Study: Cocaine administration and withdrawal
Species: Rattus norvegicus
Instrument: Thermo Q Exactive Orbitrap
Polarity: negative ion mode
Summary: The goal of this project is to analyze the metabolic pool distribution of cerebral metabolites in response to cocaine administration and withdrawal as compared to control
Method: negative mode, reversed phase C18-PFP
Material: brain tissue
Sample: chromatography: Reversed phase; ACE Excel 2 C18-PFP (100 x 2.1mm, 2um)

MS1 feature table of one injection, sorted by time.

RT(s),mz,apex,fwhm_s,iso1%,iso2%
353,954.7,1.5e4,4,-,-
353,713.1,1.1e4,3,-,-
353,585.5,9.8e3,6,-,-
353,497.4,9.0e3,5,-,-
353,804.0,7.6e3,3,-,-
354,959.1,2.3e4,4,63,-
354,668.7,2.1e4,2,-,-
354,637.6,1.8e4,7,-,-
354,956.0,1.7e4,3,-,-
354,801.7,1.5e4,3,-,-
354,387.3,1.4e4,2,-,-
354,928.4,1.2e4,4,-,-
354,844.3,1.1e4,4,-,-
354,684.8,1.0e4,10,-,-
354,473.3,1.0e4,2,-,-
354,751.9,9.3e3,3,-,-
354,552.5,8.3e3,9,-,-
354,223.1,6.0e3,5,-,-
354,489.6,5.9e3,4,-,-
354,531.5,5.8e3,5,-,-
354,902.3,5.0e4,25,-,-
354,619.8,4.2e4,3,-,-
354,606.1,3.8e4,3,37,-
354,322.4,3.5e4,2,-,-
354,672.6,2.7e4,7,-,-
354,953.2,2.2e4,6,95,-
354,360.3,2.2e4,3,-,-
354,688.7,1.9e4,4,-,-
354,651.8,1.4e4,2,-,-
354,984.9,1.2e4,6,-,-
354,522.0,1.2e4,3,-,-
354,977.8,1.1e4,2,-,-
354,923.8,1.1e4,4,-,-
354,525.3,1.1e4,6,-,-
354,641.8,1.1e4,2,-,-
355,832.6,5.2e4,29,-,-
355,658.7,5.0e4,18,-,-
355,673.6,4.6e4,9,-,-
355,282.3,4.2e4,10,-,-
355,931.2,3.6e4,10,-,-
355,688.4,3.0e4,4,-,-
355,747.6,2.3e4,6,57,-
355,879.2,1.6e4,3,-,-
355,856.8,1.6e4,2,-,-
355,399.2,1.5e4,6,-,-
355,913.7,1.4e4,3,-,-
355,636.7,1.3e4,5,-,-
355,900.4,1.3e4,8,-,-
355,602.6,1.1e4,4,-,-
355,466.4,1.1e4,4,-,-
355,537.6,1.0e4,6,-,-
355,467.5,8.3e3,4,-,-
355,807.3,8.1e3,2,-,-
355,567.1,7.3e3,3,-,-
355,907.4,7.0e3,4,-,-
355,799.1,6.8e3,5,-,-
355,172.4,6.7e3,4,-,-
355,901.6,4.1e4,2,-,-
355,863.2,3.9e4,6,-,-
355,904.4,3.5e4,4,-,-
355,870.0,3.4e4,9,-,-
355,604.0,3.0e4,2,-,-
355,665.9,2.8e4,6,-,-
355,463.4,1.6e4,3,-,-
355,727.7,1.6e4,3,49,-
355,865.2,1.6e4,8,-,-
355,678.9,1.5e4,5,58,-
355,710.6,1.4e4,2,-,-
355,733.8,1.1e4,3,-,-
355,767.6,8.5e3,4,-,-
355,927.7,8.5e3,5,-,-
355,702.5,8.1e3,3,-,-
355,948.7,6.4e3,3,-,-
355,521.5,6.2e3,2,-,-
355,378.1,5.1e4,2,-,-
355,459.5,4.2e4,12,-,-
355,462.5,2.9e4,2,-,-
355,389.2,2.6e4,2,-,-
355,938.3,2.4e4,2,31,-
355,823.6,1.4e4,14,55,-
355,527.4,1.0e4,1,-,-
355,777.6,6.0e3,3,-,-
356,630.6,3.0e4,11,-,-
356,700.6,2.5e4,6,-,-
356,666.3,2.1e4,6,-,-
356,423.0,1.9e4,2,-,-
356,213.2,1.8e4,2,-,-
356,958.5,1.7e4,3,-,-
356,910.3,1.6e4,9,-,-
356,835.8,1.6e4,4,-,-
356,566.3,1.5e4,2,-,-
356,706.2,1.5e4,3,-,-
356,626.4,1.1e4,16,-,-
356,487.5,1.1e4,2,-,-
356,754.7,9.2e3,3,-,-
356,993.8,8.9e3,5,-,-
356,841.4,7.7e3,3,-,-
356,628.7,7.4e3,5,-,-
356,802.1,7.1e3,2,-,-
356,320.4,6.3e3,5,-,-
